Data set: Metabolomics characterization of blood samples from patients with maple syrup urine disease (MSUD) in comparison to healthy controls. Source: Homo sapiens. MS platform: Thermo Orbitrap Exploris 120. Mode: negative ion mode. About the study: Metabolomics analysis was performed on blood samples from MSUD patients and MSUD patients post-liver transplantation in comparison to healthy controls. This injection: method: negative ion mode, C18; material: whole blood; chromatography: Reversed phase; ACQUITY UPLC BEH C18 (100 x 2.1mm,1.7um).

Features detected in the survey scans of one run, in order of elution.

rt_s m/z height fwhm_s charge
24 116.920 4.9e5 2 -
24 119.946 3.7e5 1 -
24 160.935 3.4e5 1 -
25 104.953 3.0e6 2 -
25 259.078 2.2e6 2 1
25 284.925 2.0e6 1 -
25 352.912 1.9e6 1 -
25 132.922 1.7e6 1 -
25 102.988 1.2e6 2 1
25 338.988 1.1e6 2 -
25 129.975 1.1e6 2 -
25 286.922 1.0e6 1 -
25 327.066 9.5e5 1 -
25 354.909 9.4e5 1 -
25 476.920 8.9e5 1 -
25 242.940 7.7e5 2 -
25 395.053 7.2e5 1 -
25 368.999 5.4e5 2 -
25 121.029 4.0e5 4 -
25 492.894 3.8e5 1 -
25 452.922 3.2e6 2 -
25 378.914 3.2e6 1 1
25 78.958 3.2e6 1 -
25 536.883 2.2e6 1 -
25 430.928 1.8e6 1 -
25 310.927 1.6e6 1 -
25 446.902 1.1e6 1 -
25 498.915 1.1e6 1 -
25 281.073 9.9e5 2 -
25 514.889 9.7e5 1 -
25 349.061 9.5e5 2 -
25 582.876 8.4e5 1 -
25 566.902 7.7e5 1 -
25 417.048 7.5e5 1 -
25 394.888 5.8e5 1 -
25 442.893 5.0e5 2 -
25 485.034 4.4e5 1 -
25 360.971 3.6e5 1 -
25 400.909 3.8e6 1 -
25 145.097 3.8e6 3 -
25 468.896 3.2e6 1 -
25 348.896 1.9e6 2 -
25 196.946 1.7e6 2 -
25 520.909 1.6e6 1 -
25 416.883 1.6e6 1 -
25 484.870 1.5e6 1 -
25 604.871 1.5e6 1 -
25 552.857 1.4e6 1 -
25 620.845 1.3e6 1 -
25 280.908 9.4e5 2 -
25 327.010 6.5e5 1 -
25 90.987 5.1e5 3 -
25 526.854 4.8e5 2 -
25 266.932 4.1e5 1 -
25 334.919 3.8e5 1 -
25 510.881 2.9e5 1 -
26 390.901 2.8e6 1 -
26 406.875 2.7e6 1 -
26 186.938 2.4e6 2 -
26 300.932 2.2e6 1 -
26 474.862 2.0e6 1 -
26 296.999 1.9e6 2 -
26 316.906 1.9e6 2 -
26 354.861 1.5e6 1 -
26 422.849 1.4e6 1 -
26 232.932 1.2e6 1 -
26 357.020 1.1e6 1 -
26 228.949 9.6e5 1 -
26 130.957 9.2e5 3 -
26 490.836 8.5e5 1 -
26 210.950 8.3e5 2 -
26 374.906 7.3e5 2 -
26 364.986 6.2e5 1 -
26 157.011 4.4e5 2 -
26 278.937 4.2e5 1 -
26 160.961 3.9e5 1 -
26 474.842 3.7e5 1 -
26 272.898 3.4e5 1 -
26 284.916 3.2e6 1 -
26 306.919 2.3e6 2 -
26 312.885 2.2e6 2 -
26 322.893 1.5e6 3 -
26 396.846 1.4e6 1 -
26 333.059 1.3e6 2 -
26 300.890 1.1e6 1 -
26 260.892 9.9e5 1 -
26 380.872 9.6e5 1 -
26 368.876 9.1e5 1 -
26 286.874 8.9e5 2 -
26 464.833 8.3e5 1 -
26 290.037 8.1e5 2 -
26 390.880 7.6e5 2 -
26 308.916 6.8e5 2 -
26 324.890 6.0e5 2 -
26 296.869 5.8e5 4 -
26 458.868 5.7e5 2 -
26 207.999 4.6e5 1 -
26 406.854 4.5e5 1 -
26 182.929 3.8e5 1 -
26 146.946 3.8e5 1 -
26 392.877 3.3e5 2 -
26 276.021 2.9e5 1 -
26 222.915 3.5e6 2 -
26 260.872 2.8e6 2 -
26 238.931 2.6e6 3 -
26 328.859 2.3e6 2 -
26 170.944 2.1e6 2 -
26 254.906 1.6e6 2 -
26 246.895 1.4e6 2 -
26 306.877 1.3e6 2 -
26 290.903 1.3e6 2 -
26 262.869 1.3e6 2 -
26 296.890 1.3e6 2 -
26 302.856 1.2e6 2 -
26 203.056 1.1e6 2 -
26 224.912 1.0e6 2 -
26 240.929 9.9e5 2 -
26 330.856 9.7e5 2 -
26 412.819 9.2e5 3 -
26 298.887 8.9e5 2 -
26 358.848 7.8e5 1 -
26 338.867 6.7e5 1 -
26 256.903 6.3e5 1 -
26 176.910 5.7e5 2 -
26 380.851 4.9e5 2 -
26 294.832 4.3e5 4 -
27 234.869 3.0e6 3 -
27 120.927 2.7e6 2 -
27 250.843 2.4e6 2 -
27 236.866 2.1e6 3 -
27 228.903 2.0e6 2 -
27 304.833 1.7e6 2 -
27 160.915 1.6e6 2 -
27 252.840 1.6e6 2 -
27 312.864 1.5e6 2 -
27 244.877 1.5e6 2 -
27 318.830 1.4e6 2 -
27 296.848 1.3e6 2 -
27 238.889 1.2e6 2 -
27 230.900 1.2e6 2 -
27 286.862 1.2e6 2 -
27 288.859 1.2e6 2 -
27 246.874 1.1e6 2 -
27 280.874 9.3e5 2 -
27 298.845 8.2e5 2 -
27 241.093 8.0e5 4 -
27 370.801 5.8e5 4 -
27 186.918 5.7e5 2 -
27 240.887 5.6e5 2 -
27 282.871 5.2e5 2 -
27 386.775 4.1e5 4 -
27 372.799 4.0e5 3 -
27 199.033 3.4e6 1 -
27 112.895 1.9e6 7 -
27 294.804 1.8e6 2 -
27 163.990 1.7e6 2 -
27 179.055 1.6e6 2 -
27 310.798 1.4e6 2 -
27 368.757 1.4e6 2 -
27 236.845 1.3e6 2 -
27 234.848 1.3e6 2 -
27 308.801 1.3e6 2 -
27 220.871 1.3e6 2 -
27 212.020 1.2e6 2 -
27 218.874 1.2e6 2 -
27 384.731 1.0e6 2 -
27 138.920 8.8e5 7 -
27 324.775 8.3e5 2 -
27 366.760 8.1e5 2 -
27 140.917 7.3e5 7 -
27 312.822 7.0e5 2 -
27 326.772 6.9e5 2 -
27 442.689 6.5e5 3 -
27 382.734 6.1e5 3 -
27 386.728 5.6e5 3 -
27 312.796 5.6e5 4 -
27 204.978 4.9e5 3 -
27 446.731 3.9e5 2 -
28 152.883 3.6e6 8 -
28 189.004 3.5e6 3 -
28 228.064 3.2e6 9 -
28 284.775 2.9e6 7 -
28 288.817 2.4e6 9 -
28 286.772 2.4e6 4 -
28 176.009 2.2e6 2 -
28 203.020 2.2e6 3 -
28 346.775 2.1e6 8 -
28 268.801 2.1e6 4 -
28 300.749 2.1e6 2 -
28 226.816 1.9e6 5 -
28 282.778 1.8e6 4 -
28 210.842 1.5e6 4 -
28 168.857 1.5e6 7 -
28 344.778 1.5e6 9 -
28 270.798 1.4e6 2 -
28 191.001 1.4e6 2 -
28 266.804 1.4e6 7 -
28 230.858 1.4e6 9 -
28 302.746 1.4e6 4 -
28 74.024 1.3e6 3 -
